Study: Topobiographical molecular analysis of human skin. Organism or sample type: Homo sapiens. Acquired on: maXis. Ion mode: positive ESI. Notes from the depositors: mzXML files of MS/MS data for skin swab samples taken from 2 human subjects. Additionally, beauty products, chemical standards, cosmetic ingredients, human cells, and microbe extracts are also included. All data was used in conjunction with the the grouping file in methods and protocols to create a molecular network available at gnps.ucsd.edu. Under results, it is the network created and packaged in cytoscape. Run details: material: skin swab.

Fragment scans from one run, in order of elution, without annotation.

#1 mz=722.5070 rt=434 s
107.0843 | 15
112.0894 | 16
123.0395 | 17
212.1425 | 15
294.2487 | 15
380.7694 | 16
473.2347 | 15
566.9968 | 15
701.5249 | 39
718.5570 | 72
719.5044 | 17
719.5565 | 51
720.5450 | 15
722.5087 | 999

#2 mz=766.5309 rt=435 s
127.0747 | 124
143.0950 | 162
244.0783 | 124
293.2163 | 140
316.1619 | 151
340.2064 | 151
356.7093 | 146
366.1336 | 130
367.1292 | 124
401.2501 | 151
427.2538 | 124
443.2680 | 135
450.3160 | 124
766.5394 | 999

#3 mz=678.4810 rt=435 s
138.0928 | 22
163.0745 | 19
267.1603 | 15
286.2839 | 16
337.1028 | 146
338.1045 | 54
365.1352 | 385
366.1389 | 52
367.1452 | 26
398.2488 | 20
657.5184 | 20
674.5292 | 68
675.5339 | 62
678.4826 | 999

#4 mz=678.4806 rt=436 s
133.1030 | 25
139.1133 | 23
153.1596 | 23
159.0865 | 26
175.1400 | 23
337.1024 | 233
338.1054 | 76
365.1355 | 480
366.1378 | 159
367.1368 | 29
409.3631 | 24
657.5062 | 25
675.5328 | 87
678.4847 | 999

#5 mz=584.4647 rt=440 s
145.0949 | 62
183.1014 | 62
221.1403 | 83
283.2610 | 76
293.2060 | 83
309.1875 | 62
325.2227 | 64
329.3000 | 90
371.2280 | 67
567.4470 | 421
571.2795 | 83
581.3634 | 999
582.3678 | 686
584.4685 | 511

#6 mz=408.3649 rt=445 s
95.0474 | 91
133.0869 | 105
144.9249 | 66
152.0656 | 91
165.1388 | 66
172.1398 | 86
174.9875 | 64
195.1208 | 175
196.1220 | 100
205.1955 | 84
251.0470 | 999
365.1434 | 105
391.3383 | 423
392.3394 | 71

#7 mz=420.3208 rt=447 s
149.0189 | 77
155.1095 | 83
171.1116 | 50
171.1374 | 999
172.1397 | 250
235.1446 | 50
264.1584 | 59
319.2271 | 52
339.2848 | 90
356.2551 | 72
385.3083 | 50
399.3487 | 56
401.2088 | 106
417.1879 | 59

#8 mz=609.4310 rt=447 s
107.0884 | 119
145.1045 | 216
161.1318 | 119
175.1124 | 140
191.0544 | 165
225.1569 | 180
337.0965 | 137
340.6613 | 111
383.3658 | 198
393.3480 | 277
394.3541 | 165
411.3610 | 999
412.3658 | 223
429.3753 | 302

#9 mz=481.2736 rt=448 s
94.0769 | 84
125.0923 | 87
127.0724 | 84
138.0974 | 101
141.1163 | 90
193.1224 | 84
271.2234 | 84
272.2306 | 87
327.2227 | 90
341.1175 | 118
355.2575 | 87
394.1016 | 84
466.3856 | 452
481.2724 | 999

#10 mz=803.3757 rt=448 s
184.0667 | 37
251.0445 | 173
252.0470 | 66
253.0531 | 68
273.0307 | 87
391.2015 | 84
392.2041 | 72
413.1833 | 999
414.1873 | 320
415.1884 | 35
431.1902 | 57
445.2738 | 41
800.5615 | 38
803.3657 | 34

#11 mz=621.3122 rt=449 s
105.0313 | 143
177.0953 | 87
201.1121 | 80
208.9174 | 61
212.9686 | 61
233.0795 | 109
295.1854 | 97
365.1395 | 85
377.1931 | 61
433.2581 | 63
481.1514 | 78
571.4697 | 68
619.4126 | 75
621.3140 | 999

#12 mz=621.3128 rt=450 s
105.0335 | 102
123.0418 | 64
177.0904 | 107
265.0996 | 79
399.1799 | 89
417.1922 | 64
423.1747 | 64
425.3451 | 74
481.1652 | 97
501.2648 | 69
529.2942 | 64
540.4305 | 77
612.9430 | 62
621.3137 | 999

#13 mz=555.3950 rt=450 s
121.1021 | 173
175.1111 | 113
239.1677 | 177
309.2792 | 999
310.2788 | 197
337.0929 | 137
413.2017 | 113
439.2713 | 109
473.3159 | 169
474.3235 | 181
546.8763 | 391
553.2692 | 419
553.3671 | 181
555.3980 | 657

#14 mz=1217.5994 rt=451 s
105.0267 | 27
177.0871 | 30
183.0983 | 26
201.1123 | 41
377.1978 | 23
545.2407 | 28
641.3126 | 32
642.3137 | 25
695.3640 | 23
745.3423 | 39
1095.5804 | 24
1213.6511 | 47
1214.6625 | 63
1217.6112 | 999

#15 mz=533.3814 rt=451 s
141.1136 | 847
309.2778 | 999
310.2798 | 169
435.3692 | 321
452.3933 | 847
453.3925 | 257
457.3489 | 567
524.8663 | 358
525.3744 | 290
525.8724 | 270
527.3438 | 513
527.8505 | 226
531.3640 | 189
533.3824 | 648

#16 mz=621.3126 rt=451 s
105.0321 | 99
139.0360 | 71
164.0803 | 71
233.0731 | 153
251.1549 | 74
417.1807 | 102
418.1876 | 91
440.3720 | 68
455.3289 | 68
618.3912 | 88
619.2820 | 93
619.3621 | 74
619.4119 | 102
621.3156 | 999

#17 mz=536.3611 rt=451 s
232.0877 | 114
309.2788 | 999
310.2817 | 143
453.3965 | 118
457.3501 | 632
458.3533 | 132
524.8635 | 110
525.2950 | 114
525.3737 | 323
527.3434 | 290
533.3803 | 441
533.8833 | 360
534.3905 | 294
536.3602 | 514

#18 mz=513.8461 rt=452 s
133.0861 | 161
309.2786 | 816
310.2798 | 298
435.3661 | 279
502.8558 | 429
503.3625 | 270
503.8553 | 117
505.3305 | 341
505.8356 | 126
506.3391 | 112
511.2954 | 109
511.3692 | 669
511.8723 | 500
513.8466 | 999

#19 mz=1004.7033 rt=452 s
136.0839 | 54
213.1515 | 56
225.1587 | 56
265.0349 | 62
309.2790 | 999
310.2832 | 230
311.2820 | 114
319.2024 | 90
508.2208 | 60
690.5070 | 62
988.7027 | 56
1001.7370 | 73
1002.7207 | 64
1004.7109 | 889

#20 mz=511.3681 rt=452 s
133.0845 | 181
137.1040 | 98
177.1106 | 113
300.2542 | 126
309.2772 | 999
310.2841 | 227
502.8551 | 622
503.3532 | 362
503.8674 | 181
505.3333 | 322
505.8388 | 273
509.3403 | 101
509.4138 | 141
511.3702 | 395

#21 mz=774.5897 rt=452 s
133.0879 | 113
167.0863 | 81
175.1348 | 134
177.1093 | 88
244.1622 | 85
257.0209 | 92
384.2808 | 92
433.3121 | 85
678.4932 | 99
741.4850 | 85
757.5662 | 131
771.4462 | 124
772.4492 | 88
774.5963 | 999

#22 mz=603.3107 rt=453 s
142.9380 | 171
145.0997 | 58
195.0599 | 58
200.9853 | 63
241.1026 | 65
365.1362 | 144
483.3546 | 67
507.1144 | 65
521.8331 | 67
523.3557 | 82
569.4031 | 99
601.3629 | 63
601.4596 | 67
603.3141 | 999

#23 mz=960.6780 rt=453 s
113.0936 | 34
117.0927 | 37
121.0978 | 69
133.0856 | 54
190.9967 | 34
253.1153 | 34
309.2771 | 930
310.2815 | 198
353.3042 | 39
597.3549 | 36
729.0855 | 40
943.6674 | 63
957.9969 | 40
960.6812 | 999

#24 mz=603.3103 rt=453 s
141.1159 | 101
177.1182 | 112
207.1224 | 105
239.0930 | 194
261.1058 | 132
327.2013 | 108
365.1353 | 244
483.3671 | 101
484.3698 | 124
523.3510 | 147
523.4181 | 283
524.4197 | 155
601.3944 | 124
603.3140 | 999

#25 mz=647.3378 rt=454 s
142.9371 | 24
239.0865 | 32
243.1163 | 24
283.1120 | 50
337.1055 | 140
455.3383 | 24
527.3887 | 157
528.3961 | 71
529.3947 | 37
543.3869 | 27
567.3818 | 46
567.4404 | 29
614.7688 | 27
647.3389 | 999

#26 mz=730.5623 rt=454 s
117.0905 | 75
245.0514 | 78
258.1056 | 78
288.1555 | 78
337.1042 | 999
338.1036 | 185
350.1497 | 93
533.4755 | 81
545.8234 | 78
633.4473 | 215
695.5291 | 87
713.5390 | 153
714.5352 | 150
730.5667 | 882

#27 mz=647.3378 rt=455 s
261.1105 | 25
283.1098 | 33
309.1241 | 20
329.3049 | 19
337.1040 | 164
338.1066 | 19
347.2465 | 23
438.3441 | 20
483.3580 | 31
527.3898 | 145
528.3950 | 21
543.3876 | 27
567.4412 | 30
647.3387 | 999

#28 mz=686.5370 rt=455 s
133.0833 | 106
153.1227 | 55
177.1102 | 72
221.1372 | 72
309.1886 | 61
391.2808 | 74
571.4194 | 178
589.4279 | 459
590.4298 | 197
606.4078 | 74
669.5157 | 172
670.5189 | 133
684.4807 | 68
686.5394 | 999

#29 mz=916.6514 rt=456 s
229.9182 | 162
247.9310 | 231
256.9632 | 214
309.2798 | 875
319.9294 | 225
321.9273 | 367
331.9668 | 159
341.9352 | 176
453.9477 | 156
545.9514 | 179
565.9611 | 626
677.9747 | 999
789.9883 | 912
916.6522 | 817

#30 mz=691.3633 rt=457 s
142.9391 | 32
195.0589 | 27
239.0859 | 62
287.1461 | 26
337.1086 | 20
413.2858 | 25
571.4158 | 320
572.4181 | 92
573.4226 | 33
590.4313 | 30
591.4255 | 22
611.4088 | 21
612.4680 | 24
691.3662 | 999

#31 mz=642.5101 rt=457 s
133.0863 | 126
155.0947 | 61
177.1095 | 137
265.1631 | 83
299.2928 | 89
343.3199 | 87
353.2168 | 113
365.1382 | 72
415.2462 | 113
457.3675 | 68
625.4859 | 408
626.4901 | 205
636.9485 | 277
642.5139 | 999

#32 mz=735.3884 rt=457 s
239.0877 | 55
272.9911 | 26
365.1388 | 30
379.3167 | 83
381.2077 | 26
396.2755 | 31
615.4420 | 342
616.4466 | 165
617.4501 | 66
633.4486 | 92
634.4557 | 110
635.4568 | 182
647.3406 | 34
735.3909 | 999

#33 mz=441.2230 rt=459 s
125.0574 | 39
133.0862 | 64
141.1113 | 41
142.9761 | 39
151.0947 | 224
199.1264 | 59
205.1926 | 41
361.3251 | 104
369.1929 | 53
376.1916 | 41
425.3203 | 41
427.3935 | 41
439.3305 | 61
441.2244 | 999

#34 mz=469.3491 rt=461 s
105.0977 | 182
133.1686 | 188
175.2096 | 110
177.2013 | 448
203.1512 | 123
213.2449 | 130
239.2987 | 626
275.2487 | 162
427.4719 | 217
449.6654 | 999
450.6697 | 522
451.6700 | 357
452.6749 | 110
467.7097 | 120

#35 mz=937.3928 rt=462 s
157.1962 | 851
177.2023 | 999
185.2332 | 703
227.2728 | 740
446.6663 | 777
540.6246 | 851
581.5027 | 925
587.7106 | 740
607.7473 | 814
760.4269 | 740
794.0077 | 740
857.6985 | 814
919.1854 | 777
935.2230 | 888

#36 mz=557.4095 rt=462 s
133.1264 | 144
141.1560 | 182
223.1345 | 332
227.2369 | 211
317.1645 | 144
371.2125 | 144
372.2208 | 298
373.2109 | 159
436.9131 | 149
549.0740 | 999
549.5732 | 514
550.0651 | 187
551.5514 | 163
552.0481 | 423

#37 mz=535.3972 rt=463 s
102.0713 | 35
133.0869 | 110
155.0997 | 35
177.1141 | 35
337.2536 | 35
415.2622 | 35
471.1783 | 36
494.3330 | 35
526.8886 | 433
527.3846 | 316
527.8888 | 209
529.3623 | 69
529.8648 | 131
535.3992 | 999

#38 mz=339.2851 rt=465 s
163.0740 | 38
337.1028 | 563
339.2849 | 999

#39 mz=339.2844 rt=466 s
105.0332 | 55
150.9855 | 28
194.1279 | 29
219.2110 | 30
239.0508 | 30
251.2430 | 27
303.3101 | 27
305.2319 | 30
337.1043 | 872
339.2850 | 999

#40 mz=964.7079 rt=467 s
133.1016 | 85
175.1295 | 88
234.1517 | 88
287.1978 | 85
339.2865 | 199
377.1892 | 96
387.2640 | 96
410.2767 | 88
465.3744 | 88
552.2850 | 100
947.6839 | 88
948.7161 | 118
962.6487 | 103
964.7128 | 999

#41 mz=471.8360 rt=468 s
210.1161 | 184
351.1951 | 220
351.7029 | 155
437.2358 | 164
452.3398 | 200
460.8434 | 687
461.3463 | 670
461.8461 | 263
463.3236 | 999
463.8280 | 670
464.3266 | 230
469.3612 | 657
469.8589 | 266
471.8383 | 739

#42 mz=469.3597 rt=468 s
133.0878 | 96
254.1395 | 152
333.1884 | 132
340.2099 | 152
341.2155 | 96
351.1992 | 136
427.3374 | 106
452.3323 | 122
460.8435 | 999
461.3473 | 450
461.8470 | 291
463.3221 | 890
463.8210 | 410
469.3587 | 241

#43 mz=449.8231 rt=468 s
133.0872 | 106
177.0914 | 142
318.1924 | 146
329.1866 | 186
340.2063 | 104
438.8371 | 375
439.3340 | 210
439.8351 | 155
441.3093 | 999
441.8124 | 381
442.3124 | 146
442.8232 | 114
447.3472 | 140
449.8260 | 527

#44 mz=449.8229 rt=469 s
121.0997 | 104
133.0826 | 126
318.1924 | 233
329.1880 | 344
329.6840 | 163
430.3166 | 107
438.8307 | 300
439.3346 | 366
439.8358 | 181
441.3120 | 759
441.8116 | 770
442.3090 | 215
447.8453 | 141
449.8257 | 999

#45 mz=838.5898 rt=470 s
133.0832 | 26
260.0352 | 14
272.1836 | 15
523.3585 | 111
524.3586 | 49
525.3640 | 24
834.6375 | 137
835.1734 | 25
835.6469 | 75
836.0209 | 19
836.5220 | 16
836.5908 | 29
836.6387 | 37
838.5941 | 999

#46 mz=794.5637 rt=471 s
177.1110 | 14
337.0995 | 29
341.2650 | 13
483.3743 | 12
577.3172 | 12
773.5934 | 21
790.6133 | 91
791.6182 | 72
792.6199 | 26
794.5672 | 999

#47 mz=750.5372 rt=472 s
173.1539 | 16
353.2220 | 19
729.5599 | 17
746.5878 | 75
747.4765 | 17
747.5887 | 74
748.5975 | 23
750.5406 | 999

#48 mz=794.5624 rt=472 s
183.1681 | 55
184.0744 | 66
310.2861 | 51
365.1323 | 62
383.3117 | 73
385.2323 | 55
449.3213 | 132
450.3191 | 105
485.2452 | 85
790.6099 | 81
791.6270 | 98
792.5351 | 53
792.6117 | 53
794.5681 | 999

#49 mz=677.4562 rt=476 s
185.0240 | 54
333.1367 | 56
337.1028 | 533
338.1072 | 109
365.1350 | 999
366.1360 | 183
403.2357 | 64
633.4160 | 60
654.4611 | 68
675.3772 | 58
675.4210 | 68
675.4891 | 92
675.5178 | 80
677.4608 | 699

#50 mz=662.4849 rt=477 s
93.0691 | 59
150.9751 | 59
173.1278 | 61
213.1659 | 69
254.0872 | 59
291.1602 | 61
319.2378 | 59
356.2063 | 66
365.1285 | 61
399.2970 | 61
642.5130 | 66
659.5382 | 69
660.5373 | 76
662.4879 | 999

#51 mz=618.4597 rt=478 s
142.0623 | 21
156.0767 | 19
215.1735 | 20
227.2038 | 20
280.2357 | 20
307.1488 | 20
313.3083 | 24
391.1981 | 21
411.3688 | 21
439.7421 | 19
583.4277 | 19
598.4830 | 26
615.5085 | 73
618.4635 | 999

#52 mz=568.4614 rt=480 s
133.0847 | 209
155.1805 | 51
177.1116 | 98
221.1397 | 68
265.1560 | 54
313.3088 | 136
314.3116 | 98
327.1988 | 143
328.1981 | 68
357.3270 | 51
529.2697 | 56
551.4496 | 999
552.4515 | 246
553.4524 | 119

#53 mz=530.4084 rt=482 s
95.0823 | 84
97.1053 | 102
115.0749 | 84
205.1642 | 88
215.1823 | 84
216.9972 | 88
225.1288 | 105
313.2732 | 84
425.3122 | 119
437.4604 | 88
477.3654 | 98
497.3690 | 119
528.4167 | 91
530.4108 | 999

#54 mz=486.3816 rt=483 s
112.0747 | 21
133.0821 | 44
151.0898 | 20
195.1220 | 69
196.1276 | 21
299.2868 | 29
312.7561 | 22
315.2328 | 21
405.3566 | 430
406.3621 | 83
421.2178 | 28
447.3600 | 20
450.3154 | 20
486.3845 | 999

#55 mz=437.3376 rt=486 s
121.1014 | 49
133.1025 | 40
145.1053 | 87
149.0985 | 47
173.1296 | 61
175.1067 | 54
195.1172 | 41
213.1206 | 40
214.1337 | 47
402.3261 | 42
419.3329 | 41
419.3680 | 94
420.3384 | 59
437.3400 | 999

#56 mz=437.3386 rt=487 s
95.0882 | 52
109.0976 | 52
121.0693 | 71
133.1007 | 65
135.1149 | 52
145.0965 | 63
161.1293 | 84
173.1325 | 79
187.1457 | 96
213.1256 | 102
223.1465 | 61
245.1854 | 54
419.3670 | 77
437.3405 | 999

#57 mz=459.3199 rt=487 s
109.1010 | 87
145.1165 | 87
173.0990 | 84
177.0927 | 80
197.0893 | 80
203.1388 | 133
206.1935 | 84
283.2627 | 80
325.2658 | 91
424.3493 | 84
427.3589 | 161
457.3027 | 101
457.3718 | 122
459.3210 | 999

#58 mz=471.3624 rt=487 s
95.0882 | 62
113.0556 | 64
175.0191 | 57
176.0200 | 52
203.1785 | 54
301.2403 | 54
416.0680 | 59
419.1924 | 59
444.8391 | 66
453.3737 | 52
455.3586 | 103
468.3336 | 59
469.3718 | 64
471.3640 | 999

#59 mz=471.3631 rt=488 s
149.0563 | 54
159.0615 | 45
169.0089 | 49
185.0078 | 49
197.1144 | 47
207.0966 | 45
221.1522 | 58
258.2621 | 51
295.2078 | 45
314.2699 | 51
425.3542 | 47
469.3185 | 74
469.3892 | 56
471.3646 | 999

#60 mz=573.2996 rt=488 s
107.0452 | 53
142.9379 | 99
225.1587 | 55
253.1388 | 65
263.2299 | 72
269.0243 | 60
327.1712 | 55
427.2373 | 55
442.3643 | 58
449.3898 | 58
493.3432 | 58
571.3849 | 75
571.4190 | 89
573.3027 | 999
